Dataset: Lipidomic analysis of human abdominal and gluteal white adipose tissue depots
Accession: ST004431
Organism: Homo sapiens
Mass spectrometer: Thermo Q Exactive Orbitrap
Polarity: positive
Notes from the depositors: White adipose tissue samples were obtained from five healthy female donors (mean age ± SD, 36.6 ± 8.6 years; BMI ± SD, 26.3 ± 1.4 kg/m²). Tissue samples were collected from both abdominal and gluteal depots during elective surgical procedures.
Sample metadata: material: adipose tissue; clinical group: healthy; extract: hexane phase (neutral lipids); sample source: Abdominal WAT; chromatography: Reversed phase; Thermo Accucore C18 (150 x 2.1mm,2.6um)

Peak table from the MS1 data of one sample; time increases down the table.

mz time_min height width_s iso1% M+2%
569.365 8.33 2.3e5 21 27 -
341.269 8.33 4.9e4 32 - -
460.364 8.33 4.7e4 16 - -
576.467 8.37 3.6e5 21 36 -
933.777 8.42 9.6e5 13 60 21
569.386 8.42 3.0e5 19 37 -
564.430 8.42 3.0e5 19 29 -
978.835 8.42 2.2e5 11 66 -
971.732 8.42 1.8e5 11 - -
585.360 8.42 7.8e4 11 - -
592.461 8.42 7.7e4 13 - -
596.489 8.46 1.6e5 11 - -
285.243 8.46 5.5e4 48 - -
704.512 8.46 4.9e4 27 - -
252.051 8.46 4.8e4 19 - -
446.372 8.51 5.6e4 16 - -
268.199 8.51 5.3e4 16 - -
395.332 8.55 4.1e5 11 - -
948.788 8.55 1.4e5 11 - -
494.567 8.60 1.7e5 24 37 -
377.327 8.60 7.9e4 248 - -
317.115 8.60 7.1e4 166 - -
651.336 8.60 5.8e4 53 - -
285.206 8.60 5.7e4 27 - -
253.180 8.60 4.9e4 72 - -
509.876 8.60 4.8e4 67 - -
1199.776 8.64 3.4e5 11 - -
698.500 8.64 9.1e4 11 - -
550.419 8.64 5.5e4 54 - -
474.380 8.64 4.5e4 29 - -
730.522 8.69 5.1e4 35 - -
316.155 8.69 4.6e4 43 - -
409.311 8.73 2.7e5 13 - -
363.311 8.73 5.7e4 141 - -
557.916 8.73 4.8e4 27 - -
368.220 8.73 4.6e4 35 - -
511.377 8.78 8.5e4 24 - -
332.280 8.78 4.2e4 24 - -
509.326 8.78 4.2e4 21 - -
422.343 8.82 2.7e5 11 - -
392.835 8.82 5.0e4 99 - -
292.864 8.82 4.4e4 21 - -
609.327 8.86 1.2e5 13 - -
255.196 8.86 5.2e4 21 - -
497.425 8.86 4.7e4 35 - -
702.865 8.86 4.4e4 24 - -
371.102 8.86 3.9e4 19 - -
438.348 8.91 4.5e5 13 - -
351.100 8.91 1.8e5 203 - -
261.093 8.91 5.5e4 133 - -
692.836 8.91 4.7e4 37 - -
469.366 8.95 1.8e5 13 - -
447.383 8.95 5.8e4 16 - -
470.351 8.95 5.3e4 48 - -
475.311 8.95 5.2e4 40 - -
460.365 8.95 4.9e4 19 - -
383.331 9.00 1.1e5 37 - -
417.346 9.00 6.7e4 107 - -
780.671 9.00 5.3e4 61 - -
328.920 9.00 4.5e4 40 - -
924.271 9.04 7.3e5 11 86 74
860.668 9.04 4.1e4 16 - -
607.392 9.09 3.0e5 11 - -
652.450 9.09 2.2e5 11 - -
629.374 9.09 1.7e5 11 - -
385.154 9.09 5.9e4 101 - -
391.108 9.13 6.3e4 35 - -
450.359 9.13 5.1e4 45 - -
586.439 9.18 3.0e5 11 - -
449.361 9.18 6.7e4 29 - -
640.589 9.22 2.4e5 24 48 -
510.453 9.22 1.2e5 16 - -
725.613 9.22 5.6e4 80 - -
510.391 9.22 5.5e4 69 - -
504.321 9.22 4.4e4 19 - -
525.393 9.26 5.4e4 16 - -
645.468 9.26 5.3e4 56 - -
754.654 9.26 5.0e4 93 - -
401.218 9.26 4.5e4 32 - -
565.387 9.31 1.5e6 16 36 9
647.423 9.31 6.8e5 11 - -
355.285 9.31 5.2e5 21 23 -
738.523 9.31 4.4e5 8 - -
710.492 9.31 3.2e5 8 - -
558.474 9.31 2.4e5 19 35 -
383.316 9.31 2.1e5 19 - -
376.306 9.31 1.8e5 645 - -
586.505 9.31 7.4e4 13 - -
700.235 9.35 1.3e6 13 68 49
547.401 9.35 6.9e5 13 33 -
569.382 9.35 5.8e5 11 33 -
592.458 9.35 1.6e5 11 - -
626.537 9.35 8.9e4 518 - -
521.851 9.35 4.7e4 37 - -
294.241 9.35 4.6e4 29 - -
559.434 9.40 1.5e5 13 - -
392.835 9.40 5.2e4 29 - -
603.535 9.40 5.1e4 59 - -
536.167 9.44 1.1e6 19 47 29
554.479 9.44 2.0e5 11 - -
485.361 9.44 1.1e5 19 - -
638.472 9.44 5.3e4 16 - -
445.368 9.49 6.1e5 16 36 -
273.185 9.49 7.2e4 206 - -
530.407 9.49 6.7e4 142 - -
503.411 9.49 5.8e4 24 - -
468.337 9.53 6.2e5 13 - -
535.401 9.53 1.8e5 16 - -
493.390 9.53 1.8e5 11 - -
363.172 9.53 6.0e4 152 - -
409.272 9.53 6.0e4 107 - -
482.457 9.53 6.0e4 13 - -
725.613 9.53 5.3e4 19 - -
505.424 9.53 4.4e4 29 - -
607.392 9.57 6.8e5 11 42 -
652.450 9.57 5.8e5 11 - -
624.419 9.57 4.4e5 11 - -
629.374 9.57 3.9e5 11 - -
368.220 9.57 5.7e4 77 - -
404.301 9.57 5.2e4 131 - -
572.435 9.57 4.9e4 13 - -
416.374 9.62 1.6e5 94 - -
433.366 9.62 6.4e4 24 - -
647.384 9.62 5.3e4 48 - -
363.253 9.62 4.6e4 48 - -
461.341 9.66 1.2e6 11 29 -
411.363 9.66 1.4e5 11 - -
652.552 9.66 5.7e4 64 - -
386.879 9.66 5.5e4 101 - -
536.389 9.66 4.6e4 11 - -
480.442 9.71 2.1e5 11 - -
453.399 9.71 5.8e4 128 - -
539.408 9.75 2.4e5 35 39 -
453.326 9.75 1.0e5 395 - -
510.390 9.75 6.1e4 24 - -
336.129 9.80 1.1e5 198 - -
641.839 9.80 7.4e4 200 - -
481.285 9.80 5.4e4 40 - -
260.932 9.80 4.4e4 21 - -
606.511 9.84 1.2e5 13 - -
411.173 9.84 7.3e4 184 - -
268.199 9.84 4.7e4 43 - -
562.484 9.88 8.8e4 35 - -
251.001 9.88 7.4e4 267 - -
893.800 9.88 5.8e4 118 - -
448.293 9.88 5.7e4 56 - -
253.180 9.88 5.0e4 43 - -
521.851 9.88 4.4e4 21 - -
274.275 9.88 4.3e4 16 - -
522.598 9.93 2.6e5 35 40 -
647.424 9.93 1.4e5 19 48 -
580.495 9.93 1.2e5 16 - -
558.402 9.93 5.3e4 37 - -
252.051 9.93 5.0e4 45 - -
730.523 9.93 4.9e4 32 - -
758.571 9.97 8.5e4 43 - -
558.472 9.97 7.1e4 13 - -
391.108 9.97 5.9e4 40 - -
270.316 9.97 5.3e4 101 - -
998.291 10.02 5.7e5 11 91 81
447.383 10.02 1.1e5 67 - -
304.155 10.02 8.2e4 280 - -
594.446 10.02 5.7e4 24 - -
475.311 10.02 4.7e4 29 - -
519.440 10.06 1.7e5 46 - -
552.433 10.06 8.1e4 13 - -
632.528 10.11 1.8e5 11 - -
255.196 10.11 4.4e4 13 - -
335.126 10.15 4.8e5 296 - -
478.845 10.15 7.2e4 222 - -
651.336 10.15 5.1e4 27 - -
302.145 10.20 1.3e5 224 - -
342.374 10.20 8.1e4 417 - -
520.443 10.20 6.7e4 21 - -
452.235 10.20 6.2e4 152 - -
569.399 10.20 6.1e4 14 - -
509.505 10.24 4.7e5 14 34 -
531.487 10.24 2.2e5 13 - -
554.428 10.24 1.3e5 30 - -
439.872 10.24 5.8e4 22 - -
385.235 10.24 4.7e4 40 - -
521.319 10.29 7.6e5 11 33 -
583.880 10.29 1.1e5 291 - -
358.854 10.29 1.1e5 331 - -
259.133 10.29 8.4e4 171 - -
385.155 10.29 6.6e4 54 - -
349.061 10.29 6.6e4 166 - -
378.901 10.29 6.6e4 126 - -
563.822 10.29 5.5e4 43 - -
878.814 10.33 3.3e5 763 45 -
511.356 10.33 1.1e5 16 - -
497.457 10.33 1.0e5 43 - -
628.552 10.33 9.3e4 304 - -
504.443 10.33 8.4e4 11 - -
257.190 10.33 8.0e4 345 - -
514.484 10.33 7.9e4 35 - -
294.241 10.33 7.7e4 16 - -
396.907 10.33 7.5e4 267 - -
374.064 10.33 6.7e4 192 - -
322.187 10.33 5.4e4 14 - -
